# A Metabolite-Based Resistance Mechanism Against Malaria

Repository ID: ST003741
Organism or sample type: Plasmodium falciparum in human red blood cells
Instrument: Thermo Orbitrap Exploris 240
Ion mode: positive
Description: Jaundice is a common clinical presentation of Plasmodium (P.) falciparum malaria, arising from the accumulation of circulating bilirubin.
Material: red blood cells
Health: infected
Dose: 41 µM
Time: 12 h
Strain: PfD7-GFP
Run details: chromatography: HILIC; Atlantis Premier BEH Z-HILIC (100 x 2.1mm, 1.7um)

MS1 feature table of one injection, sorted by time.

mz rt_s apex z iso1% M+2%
110.020 3 5.1e5 - - -
616.175 3 1.8e5 1 48 -
85.076 3 7.9e4 - - -
81.045 3 5.7e5 - - -
181.988 3 5.3e5 1 23 61
200.995 3 3.6e5 - - -
113.071 3 3.4e5 - - -
110.071 3 3.0e5 - - -
138.995 3 2.9e5 - - -
154.990 3 2.7e5 - - -
129.066 3 2.6e5 - - -
139.963 3 2.4e5 - - -
99.055 3 2.1e5 - - -
140.961 3 2.1e5 - - -
185.983 3 2.0e5 - - -
70.065 3 1.6e5 - - -
224.011 3 1.4e5 - - -
111.020 3 1.3e5 - - -
95.060 3 1.1e5 - - -
103.086 3 1.0e5 - - -
97.968 3 1.0e5 - - -
330.915 3 1.0e5 - - -
113.963 3 9.9e4 - - -
200.000 3 9.3e4 - - -
99.091 3 9.2e4 - - -
355.876 3 7.6e4 - - -
142.959 3 7.4e4 - - -
289.889 3 7.3e4 - - -
393.338 11 9.4e4 1 24 -
680.479 43 5.6e5 1 35 8
554.175 43 2.9e5 1 42 24
663.452 43 2.9e5 1 51 13
628.194 43 2.3e5 1 42 38
707.490 43 1.6e5 1 44 -
702.212 43 1.4e5 1 59 39
721.505 43 1.2e5 1 49 -
750.406 43 1.2e5 1 53 50
371.101 43 8.1e4 - - -
776.231 43 6.6e4 3 94 -
448.290 44 5.6e5 1 25 -
425.214 44 3.9e5 1 19 -
615.454 44 2.7e5 2 53 -
593.441 44 2.6e5 2 55 -
585.269 44 2.2e5 1 34 -
637.467 44 2.2e5 2 76 -
571.428 44 1.8e5 2 49 -
441.188 44 1.7e5 - - -
549.415 44 1.5e5 2 51 -
703.506 44 1.5e5 2 81 -
623.452 44 1.4e5 2 75 -
667.478 44 1.4e5 2 64 -
681.494 44 1.3e5 2 119 -
725.519 44 1.2e5 2 84 -
527.402 44 1.1e5 2 52 -
406.279 44 9.8e4 - - -
747.532 44 8.0e4 2 110 -
463.130 44 6.8e4 - - -
505.389 44 6.8e4 2 59 -
733.517 44 6.0e4 2 76 -
394.352 45 4.3e5 1 21 -
512.415 45 3.6e5 1 28 -
438.378 45 2.7e5 1 22 -
600.467 45 2.4e5 1 41 -
659.480 45 2.2e5 2 72 -
644.493 45 1.9e5 1 32 -
333.299 45 1.8e5 - - -
601.438 45 1.8e5 2 63 -
584.262 45 1.7e5 - - -
408.368 45 1.6e5 1 23 -
557.412 45 1.5e5 2 59 -
579.426 45 1.5e5 2 59 -
645.465 45 1.5e5 2 82 -
688.519 45 1.3e5 1 34 -
535.399 45 1.2e5 2 64 -
378.357 45 1.1e5 - - -
364.342 45 1.1e5 1 20 -
732.545 45 1.1e5 - - -
496.420 45 1.1e5 1 34 -
689.491 45 1.1e5 2 62 -
540.446 45 9.3e4 1 29 -
507.368 45 9.2e4 2 48 -
470.350 45 9.1e4 2 37 -
485.355 45 8.9e4 2 76 -
513.386 45 7.6e4 2 59 -
363.310 45 7.3e4 - - -
711.504 45 7.1e4 2 100 -
441.329 45 7.1e4 2 43 -
361.222 45 7.0e4 - - -
514.376 45 7.0e4 2 55 -
529.381 45 6.7e4 2 46 -
492.363 45 6.6e4 2 48 -
769.546 45 6.0e4 2 83 -
424.363 46 4.5e5 1 24 -
380.336 46 4.1e5 1 21 -
468.389 46 3.8e5 1 26 -
556.441 46 3.3e5 1 29 -
336.310 46 3.1e5 1 20 -
308.279 46 1.8e5 - - -
452.394 46 1.5e5 1 23 -
319.284 46 1.1e5 - - -
